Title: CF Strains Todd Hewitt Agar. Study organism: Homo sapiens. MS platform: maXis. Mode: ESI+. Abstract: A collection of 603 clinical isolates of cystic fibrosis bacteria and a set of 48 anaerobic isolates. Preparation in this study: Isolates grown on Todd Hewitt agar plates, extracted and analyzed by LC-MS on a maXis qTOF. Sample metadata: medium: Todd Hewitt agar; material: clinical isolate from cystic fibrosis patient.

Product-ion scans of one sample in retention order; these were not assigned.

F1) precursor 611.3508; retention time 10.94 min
242.2667 166
263.1025 125
282.2784 184
310.3112 127
313.1772 999
314.1867 210
401.2994 135
553.3879 833
555.3907 203
577.0565 140

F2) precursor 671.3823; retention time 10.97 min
90.9748 113
162.9033 117
313.1825 115
379.2352 85
551.2966 85
605.4874 86
646.4177 105
669.4316 184
669.5460 85
671.3817 999

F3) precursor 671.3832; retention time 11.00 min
54.0135 147
82.9463 116
200.1331 116
281.2893 138
283.0358 135
325.2677 230
352.8554 113
571.0790 150
668.6019 120
671.3816 999

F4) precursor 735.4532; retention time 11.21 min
87.0415 205
101.0736 161
226.9548 219
253.1923 149
279.1765 183
392.9057 149
497.2688 388
701.4518 193
733.4898 226
735.4448 999

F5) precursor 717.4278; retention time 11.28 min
255.8466 171
282.0634 227
422.8588 179
455.1917 241
497.2784 999
497.3621 210
498.2722 415
576.5171 227
660.3547 179
717.4284 459

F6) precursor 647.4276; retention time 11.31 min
151.0324 159
162.0465 164
216.9157 156
338.8004 154
536.2980 197
537.3863 154
580.3698 166
591.3671 325
645.5870 200
647.4354 999

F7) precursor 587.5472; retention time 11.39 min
80.9493 63
175.0305 66
176.0656 79
204.0554 70
226.9498 68
232.9819 71
428.1729 63
459.4304 63
500.9167 62
587.5500 999

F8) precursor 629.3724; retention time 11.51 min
135.0038 60
218.9183 63
222.9813 61
300.9901 60
307.1603 61
497.2751 68
589.2637 72
627.1310 90
627.3500 95
629.3755 999

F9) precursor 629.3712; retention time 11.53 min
158.9636 45
160.0307 29
175.1407 32
211.0283 33
227.0243 29
252.9605 29
298.2780 30
325.9026 29
589.3785 38
629.3696 999

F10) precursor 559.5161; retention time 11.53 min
97.0980 152
124.0843 157
134.0166 169
175.0329 186
176.0634 286
184.8950 180
226.9464 277
458.2756 169
516.3243 161
559.5153 999

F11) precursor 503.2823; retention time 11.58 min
107.9640 134
135.0081 162
175.0357 142
176.0365 154
176.0656 137
304.9414 142
457.2848 190
474.3648 157
501.3712 230
503.2789 999

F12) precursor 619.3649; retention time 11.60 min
90.9804 145
109.0928 223
135.0013 247
176.0639 221
177.0668 155
527.7620 177
565.3969 160
600.0106 155
616.5907 182
619.3632 999

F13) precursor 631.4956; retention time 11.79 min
226.9473 303
357.0539 142
418.2487 251
474.3135 851
475.3138 257
475.3300 274
530.3714 999
531.3754 230
586.4395 807
587.4448 276

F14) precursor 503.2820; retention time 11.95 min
89.0565 136
167.0674 136
230.9893 151
231.0135 160
414.8756 119
437.2823 138
457.2749 200
497.4518 121
501.3790 130
503.2789 999

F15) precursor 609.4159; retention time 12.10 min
111.0447 145
135.0023 167
136.0008 167
307.8781 147
310.3254 152
377.1890 172
424.8469 175
441.2403 147
605.9260 145
609.4131 999

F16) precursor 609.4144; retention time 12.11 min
135.0048 85
161.0231 81
176.0688 127
221.0143 79
223.1532 93
242.0899 83
325.3323 84
359.8382 81
367.2824 81
609.4142 999

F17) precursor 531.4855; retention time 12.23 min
135.0245 144
155.0856 148
158.9660 219
184.8858 152
190.9630 124
222.2104 120
226.9555 137
454.9634 144
485.3084 120
531.4855 999

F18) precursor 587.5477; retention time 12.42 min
135.0038 97
148.9633 95
176.0683 95
177.0776 83
216.9245 113
232.1334 105
244.0617 93
429.2065 85
543.3392 89
587.5499 999

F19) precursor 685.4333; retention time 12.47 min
135.0001 167
174.9386 153
176.0657 253
226.9535 230
313.2068 149
339.3059 180
354.0251 153
361.0164 162
371.2253 149
685.4360 999

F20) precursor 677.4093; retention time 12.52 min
176.0604 184
213.1076 150
226.9502 212
242.8404 141
270.9785 173
286.3534 150
296.7567 184
507.1927 137
538.2543 137
677.4077 999

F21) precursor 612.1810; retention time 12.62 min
149.0415 195
221.0813 191
239.0940 374
270.9761 189
285.0074 305
286.0150 222
299.0593 328
355.0697 999
356.0716 295
357.0602 295

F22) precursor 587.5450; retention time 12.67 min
80.9559 120
132.9854 118
149.0187 102
158.9623 229
162.0537 95
176.0692 156
270.9682 105
352.8696 121
550.4739 97
587.5465 999

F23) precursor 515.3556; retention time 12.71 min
115.0219 166
134.0977 191
176.0672 300
283.2617 421
284.2917 147
475.4144 149
510.3405 145
513.4144 234
513.4998 177
515.3521 999

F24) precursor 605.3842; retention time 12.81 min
143.0116 117
228.1044 113
359.3828 95
390.4778 101
537.3939 999
538.4014 419
539.3959 125
540.3912 165
557.3493 107
603.4128 386

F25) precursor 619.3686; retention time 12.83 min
149.1280 185
164.9339 167
278.3427 227
458.1953 167
537.3889 474
573.3602 182
574.3560 190
617.4633 179
617.6533 182
619.3661 999

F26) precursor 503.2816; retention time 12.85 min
183.0606 150
199.1416 150
241.1139 142
319.2234 118
321.0694 216
336.0475 128
357.1815 139
358.2042 123
501.3319 155
503.2815 999

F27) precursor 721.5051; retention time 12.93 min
87.0447 86
121.1000 86
131.0487 92
355.2905 87
512.9883 84
516.4023 105
525.2443 111
537.4238 86
679.4812 84
685.4338 999

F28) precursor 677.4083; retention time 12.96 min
495.2660 573
496.2647 156
537.3865 162
551.3295 833
552.3372 326
607.3913 999
608.3970 187
663.4534 373
664.4581 205
677.4111 264

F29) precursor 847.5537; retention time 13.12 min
158.9646 142
181.1351 165
182.1452 124
292.9682 128
342.8904 134
519.3400 138
538.3984 124
779.5676 999
780.5634 373
781.5732 319

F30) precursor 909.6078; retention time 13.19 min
124.0878 391
125.0919 119
226.9520 411
242.2803 287
247.1665 999
248.1690 512
362.9234 270
447.9011 124
498.8987 102
566.8828 101

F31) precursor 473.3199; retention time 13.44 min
129.0649 166
150.0079 178
200.0600 699
235.0435 160
339.8110 147
348.3621 160
353.9162 157
361.8928 136
362.2899 176
473.3177 999
